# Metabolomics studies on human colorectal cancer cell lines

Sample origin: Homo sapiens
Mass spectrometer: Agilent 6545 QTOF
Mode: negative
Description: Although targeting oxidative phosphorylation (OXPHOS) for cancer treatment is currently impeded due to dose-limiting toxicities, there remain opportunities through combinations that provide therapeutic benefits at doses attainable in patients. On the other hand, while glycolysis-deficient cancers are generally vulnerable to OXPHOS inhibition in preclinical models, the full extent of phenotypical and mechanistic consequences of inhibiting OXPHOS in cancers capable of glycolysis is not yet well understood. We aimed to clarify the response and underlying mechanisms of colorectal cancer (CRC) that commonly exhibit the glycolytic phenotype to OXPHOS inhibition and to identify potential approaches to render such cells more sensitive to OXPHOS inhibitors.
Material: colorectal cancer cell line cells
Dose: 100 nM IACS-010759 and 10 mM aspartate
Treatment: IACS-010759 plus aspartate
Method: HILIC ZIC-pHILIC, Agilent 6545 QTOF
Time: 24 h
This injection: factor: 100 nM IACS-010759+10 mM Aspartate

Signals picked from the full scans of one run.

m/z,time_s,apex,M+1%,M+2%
713.994,192,3.7e3,-,-
383.351,192,3.7e3,-,-
733.505,192,2.5e3,-,-
707.494,192,2.1e3,-,-
711.487,193,2.3e3,-,-
907.622,193,2.2e3,-,-
907.532,194,1.0e4,-,-
713.502,194,5.6e3,-,-
901.574,194,5.3e3,-,-
281.002,194,3.7e3,-,-
771.513,194,3.5e3,-,-
908.633,194,2.6e3,-,-
475.311,194,2.5e3,-,-
706.483,194,2.5e3,-,-
1191.765,194,4.8e3,94,43
395.243,194,4.7e3,-,-
467.307,194,4.6e3,-,-
798.535,194,3.4e3,-,-
533.385,194,2.7e3,-,-
685.493,194,2.7e3,-,-
937.575,194,2.7e3,-,-
1175.769,194,2.4e3,-,-
813.545,195,1.1e4,-,-
855.502,195,7.9e3,62,-
719.487,195,4.0e3,-,-
809.545,195,3.7e3,-,-
824.561,195,3.6e3,-,-
916.598,196,1.0e4,49,28
908.536,196,6.1e3,-,-
831.499,196,5.1e3,-,-
796.545,196,5.0e3,-,-
784.512,196,4.5e3,-,-
758.497,196,4.5e3,-,-
474.400,196,3.1e3,-,-
879.585,196,3.0e3,-,-
902.577,196,2.5e3,-,-
673.483,196,8.6e3,39,-
873.600,196,8.6e3,-,-
841.532,196,8.2e3,-,-
745.497,196,7.2e3,-,-
